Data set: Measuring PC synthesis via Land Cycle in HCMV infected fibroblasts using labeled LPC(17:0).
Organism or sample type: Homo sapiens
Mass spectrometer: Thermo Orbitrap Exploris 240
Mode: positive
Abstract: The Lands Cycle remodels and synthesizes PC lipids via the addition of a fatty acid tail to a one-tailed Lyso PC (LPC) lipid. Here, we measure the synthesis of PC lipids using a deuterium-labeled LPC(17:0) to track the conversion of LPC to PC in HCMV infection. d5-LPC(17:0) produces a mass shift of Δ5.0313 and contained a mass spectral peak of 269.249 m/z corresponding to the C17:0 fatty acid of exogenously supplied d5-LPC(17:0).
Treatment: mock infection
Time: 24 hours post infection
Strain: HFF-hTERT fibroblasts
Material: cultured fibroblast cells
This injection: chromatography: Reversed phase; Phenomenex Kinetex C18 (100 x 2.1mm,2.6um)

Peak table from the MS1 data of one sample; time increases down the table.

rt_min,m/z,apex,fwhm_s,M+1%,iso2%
21.98,226.9514,3.1e5,14,-,-
21.98,472.9020,5.3e4,11,-,-
21.98,424.8970,5.1e4,16,-,-
21.99,446.8878,4.7e4,17,-,-
22.00,429.2402,1.3e5,21,-,-
22.03,242.9253,4.8e4,16,-,-
22.13,513.8429,4.6e4,15,-,-
22.31,513.8429,1.7e5,3,-,-
22.36,513.8429,2.1e5,3,-,-
22.53,513.8429,3.0e5,3,-,-
22.53,379.0138,1.3e5,5,-,-
22.62,513.8428,2.4e5,3,-,-
22.62,379.0138,1.5e5,6,-,-
22.62,350.9825,1.2e5,7,-,-
22.79,918.3287,4.7e4,16,41,-
22.80,209.1172,8.9e4,21,-,-
22.92,513.8429,1.2e5,3,-,-
22.96,235.1692,1.4e5,67,-,-
23.36,282.9049,7.7e4,93,-,-
23.79,214.9176,7.1e4,76,-,-
23.81,350.8924,7.5e4,99,-,-
23.96,288.9219,1.3e5,197,-,-
24.43,235.1692,1.3e5,131,-,-
24.60,209.1172,7.9e4,70,-,-
25.16,209.1171,7.4e4,21,-,-
25.65,209.1172,6.9e4,24,23,-
26.43,209.1171,2.0e5,10,-,-
26.43,274.2739,1.3e5,21,-,-
26.49,295.1903,6.5e4,21,-,-
26.50,484.2691,2.6e5,84,33,-
26.50,327.0779,5.5e4,23,-,-
26.53,251.1641,8.1e4,46,-,-
26.54,277.1797,8.1e4,25,-,-
26.55,358.2012,5.8e5,87,28,-
26.55,221.1172,1.1e5,20,20,-
26.55,704.5148,6.8e4,12,-,-
26.55,660.3526,6.5e4,11,-,-
26.55,357.1470,5.7e4,7,-,-
26.55,210.1205,5.4e4,10,-,-
26.55,493.2583,4.6e4,23,-,-
26.57,453.2247,8.2e4,74,44,-
26.58,418.2587,3.7e5,21,25,-
26.58,720.4098,9.0e4,7,37,-
26.58,302.3052,7.7e4,12,-,-
26.58,309.2060,7.1e4,13,-,-
26.58,602.4470,6.8e4,12,25,-
26.58,448.2692,6.5e4,14,-,-
26.58,725.3651,6.3e4,11,59,-
26.58,980.5928,4.6e4,7,70,-
26.60,423.2141,2.6e5,77,24,-
26.60,660.4888,1.2e5,14,-,-
26.60,371.1627,7.0e4,12,-,-
26.60,558.4208,6.2e4,16,-,-
26.60,892.5398,5.6e4,7,67,-
26.60,936.5660,4.9e4,7,54,-
26.61,209.1171,2.9e5,12,-,-
26.61,466.2586,2.1e5,20,-,-
26.61,804.4883,6.6e4,12,-,-
26.61,514.3947,5.6e4,14,-,-
26.61,718.5303,5.2e4,15,-,-
26.62,478.3162,3.5e5,18,31,-
26.62,483.2715,2.0e5,16,19,-
26.62,616.4626,1.7e5,16,38,-
26.62,572.4365,1.6e5,16,-,-
26.62,471.2140,1.4e5,23,34,-
26.62,502.3525,9.3e4,31,-,-
26.62,848.5139,7.1e4,11,-,-
26.62,299.0616,6.5e4,20,-,-
26.62,223.0636,6.2e4,29,-,-
26.62,249.1848,4.7e4,14,-,-
26.64,528.4104,1.6e5,15,-,-
26.64,385.1783,6.1e4,11,-,-
26.65,526.3161,2.0e5,18,36,-
26.65,542.4260,1.8e5,19,-,-
26.65,399.2506,1.2e5,16,-,-
26.65,467.2620,7.6e4,23,-,-
26.65,702.5354,7.5e4,13,-,-
26.65,414.2639,7.0e4,19,-,-
26.66,674.5041,1.3e5,14,47,-
26.66,531.2715,1.2e5,10,31,-
26.66,440.3581,9.9e4,17,-,-
26.66,550.3525,8.8e4,16,37,-
26.66,760.4618,6.1e4,11,-,-
26.66,610.4098,4.8e4,14,-,-
26.68,574.3160,8.8e4,15,59,-
26.68,330.3365,6.4e4,12,-,-
26.68,634.4520,6.1e4,12,40,-
26.68,617.3843,5.6e4,7,80,-
26.68,573.4399,5.3e4,19,-,-
26.68,595.3713,5.1e4,8,-,-
26.69,586.4522,2.0e5,14,31,-
26.69,630.4783,1.7e5,15,35,-
26.69,484.3843,1.3e5,15,27,-
26.69,335.2791,6.3e4,19,-,-
26.69,678.4779,5.4e4,10,-,-
26.69,573.3582,5.0e4,10,56,-
26.71,644.4938,6.2e4,11,-,-
26.71,707.3546,5.6e4,12,61,-
26.71,763.4597,5.4e4,10,-,-
26.71,329.1594,4.8e4,12,-,-
26.72,642.3421,1.4e5,13,39,-
26.72,702.3993,1.3e5,12,43,-
26.72,396.3319,6.5e4,16,-,-
26.72,762.4564,6.2e4,13,-,-
26.72,551.3452,5.3e4,11,-,-
26.73,258.2700,1.0e5,6,-,-
26.73,908.5504,6.0e4,12,61,-
26.73,419.2346,5.1e4,10,-,-
26.73,996.6028,5.0e4,10,60,-
26.73,590.4259,5.0e4,8,-,-
26.73,767.4119,4.8e4,13,-,-
26.75,498.3998,1.3e5,22,33,-
26.75,403.2326,1.1e5,18,-,-
26.75,454.3737,1.1e5,14,36,-
26.75,556.4415,9.2e4,15,37,-
26.75,600.4679,8.7e4,13,31,-
26.75,750.3990,4.8e4,6,-,-
26.75,952.5767,4.7e4,11,-,-
26.76,425.2145,1.3e5,18,29,-
26.76,658.5095,9.8e4,13,34,-
26.76,512.4155,8.8e4,14,-,-
26.76,504.3529,8.4e4,16,52,-
26.76,410.3475,7.6e4,19,-,-
26.76,543.4295,6.2e4,21,-,-
26.76,953.5801,4.5e4,8,-,-
26.77,614.4833,1.3e5,11,39,-
26.77,519.2607,6.8e4,11,52,-
26.77,864.5240,6.5e4,9,64,-
26.77,820.4984,6.0e4,11,40,-
26.77,363.1719,5.7e4,13,-,-
26.77,716.5512,4.9e4,9,-,-
26.77,538.3161,4.7e4,23,-,-
26.79,475.2970,1.9e5,10,38,-
26.79,251.0467,1.2e5,20,-,-
26.79,492.3236,1.0e5,9,31,-
26.79,228.2321,7.3e4,15,-,-
26.79,671.5313,7.0e4,6,-,-
26.79,576.4173,5.8e4,7,-,-
26.79,468.3893,5.5e4,20,-,-
26.80,209.1172,2.7e5,39,-,-
26.80,497.2789,1.2e5,12,-,-
26.82,500.3944,2.2e5,13,38,-
26.82,526.4311,1.7e5,16,36,-
26.82,570.4573,1.5e5,16,32,-
26.82,482.4050,1.3e5,15,35,-
26.82,430.3889,7.2e4,10,-,-
26.82,355.0699,6.7e4,30,-,-
26.82,402.2082,5.4e4,35,-,-
26.83,358.3678,1.9e5,15,-,-
26.83,520.3631,7.6e4,75,-,-
26.83,349.2947,6.9e4,13,-,-
26.83,424.3632,5.5e4,11,-,-
26.84,371.1011,6.8e4,21,-,-
26.84,700.2522,5.6e4,9,-,-
26.86,235.1692,1.8e5,119,-,-
26.87,672.5250,7.2e4,12,-,-
26.88,628.4989,1.2e5,11,32,-
26.88,540.4468,1.1e5,16,-,-
26.90,584.4729,1.0e5,14,-,-
26.90,438.3788,9.3e4,17,-,-
26.90,394.3527,5.3e4,15,-,-
26.90,460.3056,5.0e4,44,-,-
26.93,622.5149,1.2e5,7,41,-
26.93,568.3630,9.0e4,58,-,-
26.93,420.3318,5.8e4,14,-,-
26.94,422.2173,6.6e4,58,-,-
26.94,429.0886,5.5e4,44,-,-
26.94,396.3471,5.1e4,19,-,-
26.95,496.4206,9.1e4,13,33,-
26.95,469.2195,6.3e4,17,-,-
26.95,562.4099,5.6e4,56,34,-
26.97,511.5195,2.0e5,12,27,-
26.97,452.3944,9.8e4,10,-,-
26.97,659.4811,5.4e4,6,-,-
26.97,436.3428,4.8e4,14,-,-
26.98,282.2790,1.1e5,18,-,-
26.98,427.1726,6.7e4,23,-,-
26.99,628.1941,8.0e4,7,41,-
26.99,257.2608,7.4e4,19,-,-
26.99,593.4420,5.8e4,3,-,-
26.99,571.4287,4.9e4,7,-,-
27.01,278.2453,5.2e5,19,17,-
27.01,834.2373,7.7e4,5,-,-
27.01,372.3472,7.7e4,13,-,-
27.01,497.3815,4.9e4,17,-,-
27.02,313.2736,1.3e5,16,32,-
27.02,286.3014,1.1e5,9,-,-
27.02,377.1959,5.3e4,18,-,-
27.03,420.3447,1.1e5,16,36,-
27.03,382.1706,5.8e4,20,-,-
27.03,331.2842,5.7e4,17,-,-
27.05,398.3628,4.4e5,19,28,-
27.05,353.2661,2.2e5,16,26,-
27.06,380.3522,1.2e5,12,30,-
27.06,539.5508,9.7e4,19,-,-
27.08,489.4153,4.8e4,12,-,-
27.09,404.2067,1.3e5,86,-,-
27.10,270.2790,6.6e4,11,-,-
27.13,437.3236,6.3e4,11,-,-
27.13,283.2631,4.8e4,13,-,-
